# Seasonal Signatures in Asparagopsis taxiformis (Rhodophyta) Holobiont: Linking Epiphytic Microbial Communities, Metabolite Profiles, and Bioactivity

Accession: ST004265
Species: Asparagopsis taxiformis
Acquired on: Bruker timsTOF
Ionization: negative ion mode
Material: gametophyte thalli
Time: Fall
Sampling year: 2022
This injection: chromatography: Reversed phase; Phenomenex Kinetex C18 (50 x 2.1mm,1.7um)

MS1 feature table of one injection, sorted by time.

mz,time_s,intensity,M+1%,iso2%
769.424,655,1.5e3,-,-
279.813,655,1.5e3,-,-
821.544,657,2.8e3,55,-
723.498,657,2.7e3,73,-
721.499,657,2.4e3,-,-
311.118,657,1.9e3,-,-
719.617,657,1.8e3,74,-
115.040,657,1.7e3,-,-
618.283,657,1.7e3,-,-
755.425,657,1.6e3,77,-
667.544,657,1.6e3,-,-
596.375,657,1.6e3,-,-
779.574,657,1.6e3,-,-
771.427,657,1.6e3,-,-
705.003,657,1.5e3,110,-
835.559,657,1.5e3,-,-
719.719,657,1.5e3,-,-
719.894,657,1.4e3,-,-
833.678,659,2.8e3,42,-
731.438,659,2.8e3,59,-
539.327,659,2.8e3,49,-
611.384,659,2.6e3,53,-
845.637,659,2.6e3,65,-
115.076,659,2.1e3,-,-
935.415,659,2.1e3,-,-
738.473,659,2.0e3,-,-
555.310,659,2.0e3,-,-
797.556,659,2.0e3,72,69
615.363,659,1.9e3,-,-
487.269,659,1.9e3,-,-
237.099,659,1.8e3,-,-
704.833,659,1.7e3,-,-
705.641,659,1.7e3,-,-
718.693,659,1.6e3,-,-
878.537,659,1.6e3,-,-
705.050,659,1.6e3,-,-
722.300,659,1.6e3,-,-
749.543,659,1.6e3,-,-
705.192,659,1.6e3,-,-
719.852,659,1.6e3,-,-
325.184,659,1.5e3,-,-
704.974,659,1.5e3,-,-
719.479,659,1.5e3,-,-
511.260,659,1.5e3,-,-
170.845,659,1.5e3,-,-
949.432,659,1.5e3,-,-
738.220,659,1.5e3,-,-
793.349,659,1.5e3,-,-
842.485,659,1.4e3,-,-
625.400,659,1.3e3,-,-
659.379,659,1.2e3,-,-
710.265,661,3.0e3,-,-
443.142,661,3.0e3,-,-
746.347,661,2.9e3,-,-
174.078,661,2.8e3,-,-
585.360,661,2.8e3,46,-
328.286,661,2.8e3,-,-
517.284,661,2.5e3,-,-
455.272,661,2.4e3,-,-
718.610,661,2.4e3,78,-
669.605,661,2.2e3,-,-
199.171,661,2.1e3,-,-
411.170,661,2.0e3,-,-
680.618,661,1.9e3,-,-
804.501,661,1.9e3,-,-
343.268,661,1.8e3,-,-
425.186,661,1.8e3,-,-
423.421,661,1.7e3,-,-
747.543,661,1.7e3,-,-
653.537,661,1.7e3,-,-
740.218,661,1.7e3,-,-
601.354,661,1.6e3,-,-
705.816,661,1.6e3,-,-
469.288,661,1.5e3,-,-
736.529,661,1.5e3,-,-
671.352,661,1.5e3,-,-
697.408,661,1.4e3,-,-
421.282,661,1.4e3,-,-
311.170,661,1.3e3,-,-
172.843,663,3.0e3,-,-
763.580,663,2.9e3,50,-
765.556,663,2.9e3,-,-
383.175,663,2.5e3,-,-
644.576,663,2.2e3,-,-
187.877,663,2.1e3,-,-
103.004,663,2.0e3,-,-
553.312,663,1.9e3,-,-
645.513,663,1.8e3,-,-
290.776,663,1.8e3,-,-
418.344,663,1.7e3,-,-
539.391,663,1.6e3,-,-
228.833,663,1.5e3,-,-
569.283,663,1.4e3,-,-
531.373,663,1.3e3,-,-
801.573,665,1.8e3,-,-
363.185,665,1.8e3,-,-
757.527,665,1.7e3,-,-
538.396,665,1.5e3,-,-
614.358,666,2.5e3,-,-
733.435,666,1.4e3,-,-
760.620,667,2.4e3,51,-
451.452,669,2.1e3,-,-
214.835,669,1.8e3,-,-
578.127,670,2.7e3,-,-
459.349,670,2.2e3,-,-
634.519,670,1.2e3,-,-
557.285,671,1.8e3,-,-
567.226,673,2.8e3,-,-
130.944,673,2.4e3,-,-
670.355,673,2.1e3,-,-
624.353,673,1.8e3,-,-
253.094,673,1.4e3,-,-
598.542,674,1.9e3,-,-
769.486,674,1.3e3,-,-
302.988,676,2.6e3,-,-
589.449,676,1.5e3,-,-
420.188,677,1.2e3,-,-
326.271,680,1.9e3,-,-
391.021,683,1.8e3,-,-
680.318,683,1.4e3,-,-
476.276,684,2.7e3,-,-
496.283,684,2.4e3,-,-
556.301,684,1.3e3,-,-
611.175,689,2.2e3,-,-
615.171,691,2.4e3,-,-
497.341,691,1.9e3,-,-
614.177,693,1.5e3,-,-
314.894,695,2.1e3,-,-
234.921,697,2.5e3,-,-
316.890,697,2.4e3,-,-
156.944,697,1.7e3,-,-
150.887,697,1.4e3,-,-
184.864,698,1.7e3,-,-
290.904,698,1.6e3,-,-
374.861,699,2.5e3,-,-
525.212,699,1.8e3,-,-
239.912,700,2.9e3,-,-
320.882,700,2.8e3,-,-
100.968,700,2.7e3,-,-
298.880,700,2.6e3,-,-
200.892,700,2.5e3,-,-
174.954,700,2.3e3,-,-
380.849,700,1.6e3,-,-
382.841,702,2.2e3,-,-
384.836,702,2.1e3,-,-
300.875,702,1.9e3,-,-
292.901,702,1.5e3,-,-
277.875,702,1.3e3,-,-
278.872,703,1.2e3,-,-
527.208,703,9.9e2,-,-
152.940,704,1.3e3,-,-
158.939,705,2.3e3,-,-
188.906,706,2.1e3,-,-
198.896,706,1.9e3,-,-
156.955,707,1.7e3,-,-
196.903,707,1.6e3,-,-
354.855,707,1.6e3,-,-
304.859,708,1.6e3,-,-
119.947,710,2.6e3,-,-
180.927,711,2.6e3,-,-
134.973,711,2.5e3,-,-
344.850,711,1.3e3,-,-
248.896,712,2.1e3,-,-
288.889,712,1.7e3,-,-
368.837,712,1.4e3,-,-
116.973,713,2.5e3,-,-
410.823,713,2.0e3,-,-
498.821,714,1.9e3,-,-
330.292,714,1.5e3,-,-
460.825,714,1.4e3,-,-
408.830,714,1.2e3,-,-
450.831,714,1.1e3,-,-
120.949,715,2.2e3,-,-
354.860,715,2.1e3,-,-
556.800,718,1.7e3,-,-
240.871,721,1.4e3,-,-
355.874,723,2.7e3,-,-
226.831,723,2.0e3,-,-
145.971,723,1.6e3,-,-
613.801,724,1.2e3,-,-
602.793,724,1.2e3,-,-
930.690,725,2.9e3,-,-
609.790,725,1.3e3,-,-
540.823,726,3.0e3,-,-
679.774,726,2.3e3,-,-
246.943,726,2.1e3,-,-
746.748,726,2.1e3,-,-
840.699,726,2.1e3,-,-
652.790,726,2.0e3,-,-
362.891,726,2.0e3,-,-
593.807,726,2.0e3,-,-
637.779,726,1.3e3,-,-
580.813,728,2.4e3,-,-
381.877,728,2.2e3,-,-
573.811,728,2.2e3,-,-
482.872,728,2.1e3,-,-
118.927,728,2.1e3,-,-
726.750,728,2.1e3,-,-
176.896,728,2.0e3,-,-
626.792,728,1.8e3,-,-
